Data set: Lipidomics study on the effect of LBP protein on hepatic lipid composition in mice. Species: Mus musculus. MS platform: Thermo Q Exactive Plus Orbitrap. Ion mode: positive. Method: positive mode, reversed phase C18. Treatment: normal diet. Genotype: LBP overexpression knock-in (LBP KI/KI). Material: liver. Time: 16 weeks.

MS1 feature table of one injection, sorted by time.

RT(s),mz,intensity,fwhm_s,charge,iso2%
849,672.630,3.1e5,5,-,-
849,650.648,3.1e5,5,1,-
849,550.476,1.5e5,8,-,-
849,440.871,1.3e5,168,-,-
851,658.615,6.8e5,7,1,-
851,636.632,4.9e5,7,-,-
853,814.675,1.3e6,7,1,18
853,835.604,6.0e5,7,1,-
853,819.630,5.1e5,7,1,-
853,624.633,4.2e5,6,1,-
853,817.615,3.9e5,7,1,-
853,646.615,3.6e5,6,1,-
853,833.588,1.5e5,6,-,-
854,876.806,1.4e6,6,-,-
854,878.819,4.0e5,6,-,-
854,850.790,3.6e5,6,1,-
854,294.867,9.4e4,169,-,-
856,784.649,1.3e5,6,-,-
856,789.604,1.2e5,6,-,-
857,294.940,8.4e4,70,-,-
858,1444.408,2.4e5,6,-,-
858,668.659,1.9e5,7,-,-
858,690.641,1.4e5,7,-,-
860,594.633,7.9e5,6,-,-
860,595.630,6.1e5,7,1,-
860,909.720,1.8e5,18,1,-
860,904.764,1.3e5,17,1,-
861,637.700,1.2e6,6,1,-
861,623.685,1.1e6,6,1,-
861,618.622,1.0e6,6,1,-
861,558.561,9.9e5,7,1,-
861,580.617,4.3e5,7,1,-
861,494.532,3.1e5,7,-,-
861,674.588,2.2e5,6,1,-
861,574.535,1.9e5,7,-,-
861,278.894,1.4e5,174,-,-
861,312.890,7.9e4,168,-,-
863,226.953,7.0e5,173,-,-
864,878.817,6.2e5,6,-,-
864,850.789,5.3e5,6,1,-
864,696.618,8.9e4,8,-,-
867,722.633,1.6e5,7,-,-
867,727.589,1.4e5,5,1,-
868,482.956,9.0e5,7,2,-
868,964.905,3.4e5,5,1,-
868,413.268,2.3e5,173,1,-
869,647.562,9.9e5,7,1,11
869,663.536,2.2e5,7,-,-
871,876.805,1.6e6,6,-,-
871,878.818,5.0e5,6,-,-
871,850.790,4.4e5,6,1,-
871,642.607,8.1e4,6,-,-
871,420.887,7.5e4,104,-,-
874,662.757,1.7e5,6,-,-
874,673.578,1.3e5,6,-,-
875,1007.295,8.4e5,7,1,91
875,1022.309,4.0e5,7,1,66
875,1021.310,2.7e5,7,-,-
878,269.227,1.7e6,7,1,-
878,538.477,2.7e5,5,1,-
880,909.720,8.8e4,8,-,-
886,690.584,3.3e5,7,1,-
886,695.541,1.4e5,7,-,-
886,711.515,1.1e5,8,-,-
887,721.581,3.3e5,10,1,-
887,699.599,3.1e5,8,1,-
887,684.617,3.0e5,7,1,-
887,689.573,2.0e5,6,-,-
887,718.619,1.1e5,7,-,-
887,800.720,9.4e4,6,-,-
889,688.604,6.1e5,6,1,-
889,710.633,5.8e5,7,1,-
889,751.769,4.7e5,6,-,-
889,737.753,4.4e5,6,-,-
889,715.589,3.7e5,7,1,27
889,694.686,2.9e5,6,-,-
889,327.291,7.8e4,88,-,-
890,736.649,4.5e5,7,1,-
890,741.603,3.4e5,7,1,-
890,550.595,9.1e4,8,-,-
890,764.680,8.4e4,8,-,-
890,385.338,7.5e4,73,-,-
890,758.577,7.5e4,7,-,-
891,762.664,1.1e5,14,-,-
891,767.621,8.9e4,12,-,-
894,906.779,1.4e5,14,1,-
895,216.924,1.9e5,108,-,-
895,911.736,1.3e5,14,1,-
895,308.860,1.0e5,106,-,-
895,237.113,9.5e4,34,-,-
895,868.720,9.1e4,6,-,-
897,839.670,1.1e6,7,-,-
897,854.682,7.6e5,7,1,27
897,853.686,4.8e5,7,-,-
897,896.747,1.5e5,17,1,-
897,441.300,1.3e5,12,-,-
897,305.176,7.6e4,74,-,-
898,261.132,1.0e5,103,-,-
904,686.646,3.9e5,10,1,-
904,664.664,2.8e5,5,-,-
